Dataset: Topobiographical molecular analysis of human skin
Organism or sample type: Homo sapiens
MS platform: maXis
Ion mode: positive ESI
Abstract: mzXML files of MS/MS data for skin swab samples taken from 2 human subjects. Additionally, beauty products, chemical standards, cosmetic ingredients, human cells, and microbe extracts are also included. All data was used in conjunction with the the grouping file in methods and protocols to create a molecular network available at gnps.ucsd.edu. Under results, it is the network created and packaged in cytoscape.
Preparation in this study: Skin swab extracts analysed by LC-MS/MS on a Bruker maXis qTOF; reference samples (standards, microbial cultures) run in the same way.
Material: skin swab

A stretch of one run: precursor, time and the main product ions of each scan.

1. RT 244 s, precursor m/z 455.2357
productMz = { 108.059,141.086,143.084,153.095,155.101,179.081,207.146,207.175,210.156,241.193,243.201,249.103,251.169,253.095,258.086,258.113,261.107,262.107,279.200,295.149,298.139,315.124,329.170,329.654,333.655,334.153,335.149,335.175,337.673,338.700,339.667,384.292,419.236,437.294,452.270,453.209 };
abundance = { 8,7,7,7,7,8,7,7,8,7,7,8,7,7,7,7,8,7,8,10,7,13,7,8,11,8,8,9,8,7,7,8,16,8,14,100 };

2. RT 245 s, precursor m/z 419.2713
productMz = { 91.055,109.100,125.098,136.123,137.097,151.035,157.083,181.048,189.111,193.085,213.113,214.115,217.143,227.126,228.129,229.147,231.124,235.081,241.110,245.137,249.085,261.109,291.125,294.130,309.132,312.662,327.128,369.229,383.204,384.207,387.236,388.240,401.216,402.220,403.224,404.263 };
abundance = { 13,8,16,8,8,8,14,8,9,8,38,11,41,46,11,11,30,8,9,90,8,9,8,9,8,10,8,22,28,11,85,11,100,29,8,8 };

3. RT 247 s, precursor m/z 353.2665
productMz = { 95.048,105.036,106.070,121.100,168.103,175.107,175.125,182.159,192.116,192.149,200.062,209.119,215.041,216.806,219.178,223.042,223.128,224.812,231.095,237.147,240.120,253.149,253.174,260.211,263.122,267.049,271.047,273.054,287.075,297.137,298.194,314.102,317.175,325.088,337.191,351.214 };
abundance = { 32,31,34,37,29,34,29,35,31,29,32,35,35,31,35,29,31,31,37,31,37,38,31,34,34,29,35,31,34,35,29,32,51,37,34,100 };

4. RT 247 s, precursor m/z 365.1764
productMz = { 79.034,93.070,107.039,111.042,121.099,130.086,135.121,141.095,143.107,147.110,153.028,159.081,166.093,167.068,169.069,173.066,180.071,191.095,203.114,211.142,215.155,217.201,219.145,233.073,233.122,243.102,258.102,273.179,278.161,279.163,292.198,327.198,348.222,349.202,363.175,363.215 };
abundance = { 62,38,44,34,36,39,39,39,38,36,34,38,39,77,44,36,38,39,36,66,43,36,39,39,43,41,41,44,41,38,49,52,38,56,100,59 };

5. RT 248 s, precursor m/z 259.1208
productMz = { 105.030,106.035,119.090,119.881,122.070,133.099,136.070,145.098,149.131,159.079,163.077,164.077,165.089,180.200,183.097,183.132,191.145,197.095,200.141,209.051,213.159,215.202,216.054,217.061,217.089,218.089,222.158,227.158,239.129,244.117,257.157 };
abundance = { 49,65,40,33,40,48,41,33,37,32,64,100,35,41,37,32,44,30,38,30,30,37,30,30,22,37,30,29,30,40,33 };

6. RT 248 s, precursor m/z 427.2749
productMz = { 105.073,107.084,109.058,111.078,117.070,119.086,121.066,125.129,127.074,131.087,139.053,147.076,150.874,151.050,153.091,159.081,160.985,209.156,226.132,266.104,273.176,288.151,291.152,302.162,308.168,338.225,367.230,371.248,373.190,377.260,389.245,393.223,395.240,409.220,411.278,425.213 };
abundance = { 14,11,11,11,13,21,14,12,11,11,11,14,14,13,15,11,11,13,13,12,12,13,14,12,12,14,13,12,12,15,21,16,24,17,13,100 };

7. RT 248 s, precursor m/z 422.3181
productMz = { 95.087,97.100,102.096,121.881,123.083,125.094,133.104,141.089,145.105,154.063,159.101,177.096,211.132,216.108,217.144,227.128,245.137,247.139,260.091,261.109,285.185,293.214,301.675,304.164,305.150,329.193,369.225,370.232,371.224,385.217,387.237,388.239,399.199,419.240,420.254,420.303 };
abundance = { 4,7,4,4,4,6,4,4,4,4,5,4,5,5,14,23,33,4,5,15,4,4,5,4,8,4,21,9,5,6,100,19,4,6,6,4 };

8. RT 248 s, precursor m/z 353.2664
productMz = { 111.077,117.067,127.076,135.079,150.984,151.006,151.093,157.099,175.107,181.047,181.122,182.863,191.134,196.086,197.078,208.029,215.120,219.098,221.090,223.087,238.112,241.107,251.050,275.168,292.205,293.168,299.208,307.185,308.161,318.220,319.149,319.227,320.196,321.203,351.164,351.212 };
abundance = { 25,18,20,19,15,18,19,19,23,15,31,22,18,18,16,17,19,15,18,19,15,18,28,17,18,23,16,17,15,20,19,19,16,19,31,100 };

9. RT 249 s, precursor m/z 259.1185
productMz = { 121.029,125.091,127.112,135.116,138.079,142.094,154.085,163.083,165.080,166.083,179.114,189.026,189.121,199.149,217.083,219.210,222.066,225.145,227.113,227.168,229.102,230.117,241.154,242.205,243.152,246.094,249.107,250.121,257.068,257.242 };
abundance = { 58,61,61,61,76,73,67,58,58,64,100,67,70,85,73,73,79,45,73,70,70,88,58,55,64,76,91,64,55,45 };

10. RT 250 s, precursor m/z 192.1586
productMz = { 75.064,91.056,105.035,107.083,113.960,118.994,119.049,119.101,120.053,123.050,135.113,145.062,149.964,153.072,161.057,166.052,175.150,187.022 };
abundance = { 7,23,9,6,5,6,100,7,12,7,5,5,5,8,7,7,6,7 };

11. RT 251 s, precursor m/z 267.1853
productMz = { 98.978,109.030,111.081,123.119,124.048,137.132,143.043,143.103,145.103,149.061,149.093,167.138,173.096,184.126,185.066,195.134,196.119,197.006,198.076,203.199,205.124,205.199,207.129,209.116,212.011,226.102,227.066,231.135,233.149,240.006,249.144,252.236,254.864,255.102,256.097,265.136 };
abundance = { 46,82,41,50,41,43,44,50,41,63,41,41,48,41,44,41,48,80,41,41,43,44,61,69,41,63,43,41,46,43,100,41,46,41,41,61 };

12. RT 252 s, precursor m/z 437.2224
productMz = { 116.999,117.068,123.087,143.119,145.067,147.037,147.119,150.128,167.069,196.128,208.075,223.910,235.127,236.137,239.095,267.169,269.133,295.157,301.140,303.200,317.134,323.156,324.129,349.136,359.239,375.126,377.159,378.159,403.196,403.301,417.223,421.259,434.136,434.268,435.196,435.268 };
abundance = { 11,19,10,9,13,12,18,11,11,12,11,11,36,13,10,10,10,22,11,14,21,11,11,10,10,10,93,28,10,11,11,17,10,15,13,100 };

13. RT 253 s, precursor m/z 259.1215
productMz = { 104.863,105.034,106.035,107.082,127.054,138.063,145.017,151.113,153.129,160.988,163.072,163.119,164.080,165.060,175.146,178.900,183.089,187.155,190.102,191.142,196.077,199.157,206.083,217.081,219.098,219.140,220.091,223.136,227.160,236.096,238.087,239.172,240.126,247.118,249.144,257.135 };
abundance = { 39,100,28,33,36,31,29,31,29,28,47,32,60,32,33,28,32,28,33,31,35,28,26,35,33,31,31,47,60,38,39,29,38,36,36,29 };

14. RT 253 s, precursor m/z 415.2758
productMz = { 97.102,98.104,107.087,111.079,117.073,125.093,127.113,143.110,153.091,157.100,160.988,161.101,165.089,171.101,189.113,191.113,197.015,209.121,211.134,212.141,227.127,227.174,228.130,231.080,249.137,263.161,297.154,335.167,343.242,359.225,377.245,397.223,397.722,398.227,413.199,413.255 };
abundance = { 9,8,14,9,8,28,7,9,13,13,7,7,8,58,30,7,7,15,8,8,100,8,12,11,8,7,12,8,12,10,9,52,9,11,8,9 };

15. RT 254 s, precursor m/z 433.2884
productMz = { 107.084,125.095,171.101,189.111,227.128,228.131,245.138,246.142,397.223,398.222,415.233,416.235 };
abundance = { 3,5,6,5,63,9,100,10,24,5,45,11 };

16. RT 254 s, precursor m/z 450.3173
productMz = { 97.101,107.083,125.096,171.105,209.050,227.129,228.131,245.138,246.142,397.220,398.228,415.231,416.235,417.236,433.242 };
abundance = { 4,4,7,3,3,57,5,100,12,22,7,65,18,7,3 };

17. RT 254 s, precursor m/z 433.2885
productMz = { 107.085,125.096,171.101,189.112,227.128,228.130,245.138,246.141,397.221,398.225,415.232,416.235 };
abundance = { 3,4,6,6,54,5,100,12,20,5,48,14 };

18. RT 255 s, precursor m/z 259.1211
productMz = { 77.952,97.094,103.059,105.037,107.088,131.001,137.067,153.090,164.079,169.120,171.107,175.104,177.128,179.001,181.051,193.978,199.031,203.125,207.136,209.154,211.059,223.061,225.154,226.102,227.060,228.059,229.068,236.100,241.159,245.067,257.232 };
abundance = { 51,68,65,59,54,57,68,59,89,51,49,57,62,68,62,78,51,51,41,59,62,62,70,51,51,62,38,59,62,100,59 };

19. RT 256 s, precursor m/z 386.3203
productMz = { 119.067,123.091,124.998,134.070,137.076,143.083,167.149,182.092,185.115,192.081,205.125,207.135,208.143,213.109,216.148,227.054,227.134,234.104,245.106,249.091,250.097,263.203,267.159,269.186,275.207,279.193,296.110,304.177,323.123,325.198,326.273,331.197,334.204,340.274,351.126,381.316 };
abundance = { 29,28,26,46,26,29,29,100,27,48,28,35,28,28,31,31,41,28,29,27,27,27,31,38,41,28,34,28,31,34,32,40,27,55,34,27 };

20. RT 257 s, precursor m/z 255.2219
productMz = { 97.064,105.033,113.060,113.096,116.065,117.092,123.041,125.099,127.114,147.114,149.099,153.016,153.090,163.075,164.076,169.012,177.066,177.168,183.121,188.081,195.049,196.175,201.101,207.009,207.035,209.121,215.012,219.087,219.137,225.140,226.051,227.120,236.096,242.068,245.079,255.222 };
abundance = { 8,17,9,8,10,14,8,11,10,9,8,8,7,100,9,9,8,10,7,11,8,10,8,7,8,9,8,8,17,8,8,8,32,8,10,8 };

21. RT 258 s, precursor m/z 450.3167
productMz = { 97.102,125.097,171.102,189.111,209.050,227.127,228.131,245.138,246.142,397.222,398.228,415.232,416.235,417.239 };
abundance = { 4,6,4,3,4,63,10,51,7,35,6,100,24,5 };

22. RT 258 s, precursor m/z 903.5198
productMz = { 133.102,189.108,209.048,227.058,227.128,241.071,245.070,246.073,263.080,283.086,284.091,301.094,302.101,303.100,319.107,320.116,415.165,453.186,455.227,471.189,472.193,473.196,475.185,477.201 };
abundance = { 4,3,9,27,6,3,21,5,10,23,4,48,10,4,7,3,3,4,4,100,30,7,4,4 };

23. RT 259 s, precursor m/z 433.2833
productMz = { 125.096,171.100,189.114,213.113,227.128,228.129,241.141,245.138,246.140,397.221,398.230,415.233,416.235,417.237 };
abundance = { 4,9,5,3,100,11,3,46,4,27,10,78,17,7 };

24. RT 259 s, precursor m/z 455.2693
productMz = { 105.030,137.064,137.137,143.110,153.023,164.080,185.126,200.124,209.117,211.143,224.071,227.093,227.135,228.140,236.165,245.137,246.139,251.977,261.114,267.071,285.141,291.176,311.064,313.172,340.184,362.085,364.651,367.234,383.155,384.729,399.210,422.237,425.213,439.242,453.025,453.260 };
abundance = { 39,44,39,51,36,42,41,39,36,54,46,36,37,37,41,64,42,41,100,39,42,42,58,39,49,39,41,42,39,47,44,37,37,49,39,98 };

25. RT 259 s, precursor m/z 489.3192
productMz = { 84.004,97.061,105.068,143.110,149.096,163.068,163.108,181.123,191.106,193.054,193.074,195.065,209.119,225.115,227.127,228.133,229.132,245.136,253.143,283.152,284.154,295.151,301.163,345.198,355.175,363.200,436.293,448.289,451.255,453.246,454.248,455.245,468.283,471.259,472.255,473.284 };
abundance = { 9,8,9,17,13,9,9,12,9,8,9,9,14,8,49,17,10,72,11,43,12,12,21,14,16,15,11,9,9,35,24,17,10,100,35,12 };

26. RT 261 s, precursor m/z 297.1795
productMz = { 87.085,91.053,105.067,107.049,108.055,108.925,109.056,120.847,127.076,129.986,133.065,136.123,141.092,150.142,151.001,151.115,155.106,162.102,163.099,165.090,171.031,181.120,191.102,195.176,215.111,217.131,219.140,221.149,227.105,231.020,233.149,277.216,280.197,285.151,295.187,295.229 };
abundance = { 5,4,5,100,10,4,9,4,4,4,23,4,4,4,4,5,4,6,4,4,4,4,8,4,7,4,5,4,6,6,6,6,5,6,5,4 };

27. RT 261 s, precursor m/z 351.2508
productMz = { 107.088,109.097,113.094,119.085,145.124,149.057,151.111,153.048,160.116,181.117,183.102,185.072,185.126,187.090,193.099,195.097,205.128,241.199,243.170,249.150,251.103,251.126,252.172,253.133,254.118,259.163,279.120,291.156,295.207,302.269,305.277,313.221,321.175,331.164,349.201,349.745 };
abundance = { 38,26,25,44,29,26,32,26,31,29,26,27,26,27,29,25,27,27,28,31,28,26,26,29,31,28,25,31,26,27,25,26,26,28,100,28 };

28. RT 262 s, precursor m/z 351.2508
productMz = { 95.052,121.068,153.085,163.149,165.055,168.103,169.087,187.092,193.173,195.157,206.092,209.149,220.103,221.097,229.162,233.092,244.083,249.132,259.035,261.226,265.035,266.085,267.117,279.103,283.120,293.175,293.205,297.195,297.878,323.102,328.283,331.226,333.215,334.201,335.198,349.195 };
abundance = { 27,26,45,25,27,27,40,27,29,25,30,26,34,27,31,31,27,30,26,27,26,27,27,32,27,26,27,29,30,32,26,29,29,32,27,100 };

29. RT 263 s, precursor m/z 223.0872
productMz = { 92.065,97.069,109.101,111.046,115.005,118.997,125.091,133.014,133.030,151.030,155.018,158.968,164.975,167.151,169.035,183.070,184.078,188.982,191.001,192.086,193.193,193.993,195.001,196.978,201.079,207.031,207.095,207.136,208.036,209.009,210.012,211.011,215.114,219.094,221.113 };
abundance = { 17,16,11,11,13,22,12,25,14,14,11,11,11,18,13,12,12,23,27,11,13,11,11,9,13,100,14,18,27,21,12,11,16,9,12 };

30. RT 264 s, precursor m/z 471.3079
productMz = { 107.085,117.066,129.073,129.095,132.085,143.084,149.094,153.127,169.097,171.099,193.063,196.105,205.119,211.133,217.154,227.127,228.135,233.076,237.055,259.090,261.109,262.117,269.139,281.126,283.156,315.167,323.177,327.142,375.214,376.671,439.233,453.248,461.802,469.207,469.238,469.282 };
abundance = { 22,23,21,21,22,22,32,34,22,22,23,21,22,30,32,100,21,67,22,22,79,27,21,21,29,22,22,23,21,21,52,53,25,21,32,32 };

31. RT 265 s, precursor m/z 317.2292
productMz = { 105.032,105.071,106.037,125.092,129.088,139.076,140.074,141.090,149.060,149.084,150.062,151.074,158.091,175.096,179.044,179.139,184.140,192.127,192.155,193.123,197.140,200.050,200.127,204.090,205.079,213.147,219.012,220.115,241.134,242.120,252.194,277.210,278.141,281.208,297.164,310.171 };
abundance = { 20,9,8,7,9,7,8,8,100,10,21,8,10,10,8,9,9,9,8,8,9,8,8,9,9,9,9,10,9,10,9,11,8,8,8,9 };

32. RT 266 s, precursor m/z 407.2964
productMz = { 107.086,125.094,129.054,139.050,140.055,161.144,179.110,190.093,195.140,208.120,211.132,214.884,223.098,229.144,230.057,239.147,240.163,245.137,246.103,250.155,261.121,299.199,318.660,324.200,332.149,351.215,354.229,368.187,369.219,371.240,375.268,387.234,388.237,398.750,405.228,405.267 };
abundance = { 24,40,29,30,24,24,24,30,28,32,46,26,24,30,28,24,47,26,29,24,27,25,32,25,27,34,25,26,43,34,27,100,45,35,71,50 };

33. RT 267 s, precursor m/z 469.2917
productMz = { 107.047,121.061,122.030,125.094,166.104,171.103,182.127,183.097,193.121,195.103,197.115,209.149,211.136,227.129,233.081,250.137,257.135,261.109,273.123,277.140,297.199,301.165,305.691,311.134,312.121,329.163,345.210,350.694,351.133,355.693,398.210,417.235,451.229,453.253,467.224,467.265 };
abundance = { 29,27,20,22,20,52,19,25,19,19,19,21,35,27,36,20,28,60,22,29,19,19,19,19,22,19,19,22,22,19,19,19,31,30,100,40 };

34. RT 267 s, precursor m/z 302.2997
productMz = { 95.083,105.033,105.071,107.072,109.063,109.093,112.988,113.058,123.080,129.061,133.101,135.084,145.127,161.025,161.089,161.131,182.189,191.178,192.097,195.068,229.096,229.138,234.216,235.130,236.237,261.113,263.080,263.103,263.141,266.248,267.196,267.251,269.328,283.140,284.263,287.120 };
abundance = { 6,8,6,8,6,8,6,6,6,7,6,7,8,10,6,7,8,7,7,9,8,7,8,6,23,7,7,9,7,100,8,31,7,9,19,8 };

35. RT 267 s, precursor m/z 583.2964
productMz = { 102.066,109.070,124.078,125.056,133.088,143.083,146.096,168.108,177.114,181.117,199.120,203.142,206.806,213.170,221.144,251.056,259.141,261.126,263.157,267.154,281.170,288.171,305.159,345.174,391.250,408.730,409.655,418.194,467.228,551.366,580.295,580.354,581.291,581.330,581.364,583.304 };
abundance = { 51,35,60,38,40,88,36,35,40,31,32,38,40,38,40,31,39,31,34,44,31,31,34,38,31,32,34,36,36,35,43,32,75,43,100,62 };

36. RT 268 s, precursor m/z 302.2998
productMz = { 91.918,97.102,109.066,111.079,123.082,123.118,167.099,183.173,184.176,193.099,200.197,201.096,203.102,206.089,208.178,216.987,228.903,236.236,237.235,239.196,248.236,249.227,250.958,251.206,263.096,264.234,265.233,266.247,267.251,268.245,283.194,284.260,285.262,287.161,289.685,300.057 };
abundance = { 4,8,3,3,4,3,4,6,3,3,9,3,4,4,3,4,4,15,5,3,9,5,3,6,4,5,5,100,20,4,5,5,4,4,5,5 };

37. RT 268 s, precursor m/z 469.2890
productMz = { 97.096,105.032,121.064,123.080,133.076,135.116,139.074,145.949,151.069,165.087,183.073,185.101,185.147,189.108,195.096,201.172,206.177,213.144,233.083,243.116,250.156,260.157,261.109,262.114,285.192,295.189,352.188,393.100,435.276,437.294,449.140,451.264,467.190,467.226,467.267,467.459 };
abundance = { 26,24,27,25,32,25,40,27,25,25,24,40,27,31,24,25,30,37,56,42,29,27,100,30,25,35,25,25,30,26,26,43,63,88,55,29 };

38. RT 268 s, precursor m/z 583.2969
productMz = { 105.069,107.084,117.076,120.092,124.080,125.062,125.100,129.069,133.087,143.087,151.042,168.107,177.170,184.099,185.115,224.088,233.155,249.138,262.110,267.127,267.158,307.665,311.247,379.245,380.268,381.242,385.235,403.181,440.272,455.203,468.281,523.217,523.336,533.393,579.349,581.357 };
abundance = { 29,22,23,20,45,21,23,39,22,28,19,21,20,20,19,19,25,22,26,32,22,21,21,38,29,24,21,21,21,20,21,35,21,20,21,100 };

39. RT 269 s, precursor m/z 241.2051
productMz = { 95.086,97.992,99.044,105.033,106.034,107.037,108.086,117.091,121.100,125.096,126.103,126.899,135.080,138.867,139.111,141.961,144.083,144.107,147.083,147.984,149.101,160.988,163.076,164.078,165.118,168.075,172.071,173.092,181.087,182.159,189.050,192.064,199.964,209.183,210.084,225.152 };
abundance = { 7,6,6,45,11,6,6,19,6,19,6,8,6,6,15,7,8,6,6,6,7,6,100,27,6,6,6,7,6,6,6,8,6,6,8,7 };

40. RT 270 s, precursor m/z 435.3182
productMz = { 96.094,107.055,119.083,123.041,135.040,147.100,153.129,177.088,181.098,183.100,186.107,193.127,213.113,216.113,221.090,223.135,227.124,229.147,231.141,233.137,245.142,267.142,279.160,291.200,298.238,301.123,318.181,332.135,368.153,385.267,399.243,400.242,417.265,418.266,433.218,433.257 };
abundance = { 22,28,33,31,21,23,28,25,22,22,23,28,26,26,24,22,36,37,23,26,53,28,39,24,28,23,22,27,26,23,36,30,29,30,84,100 };
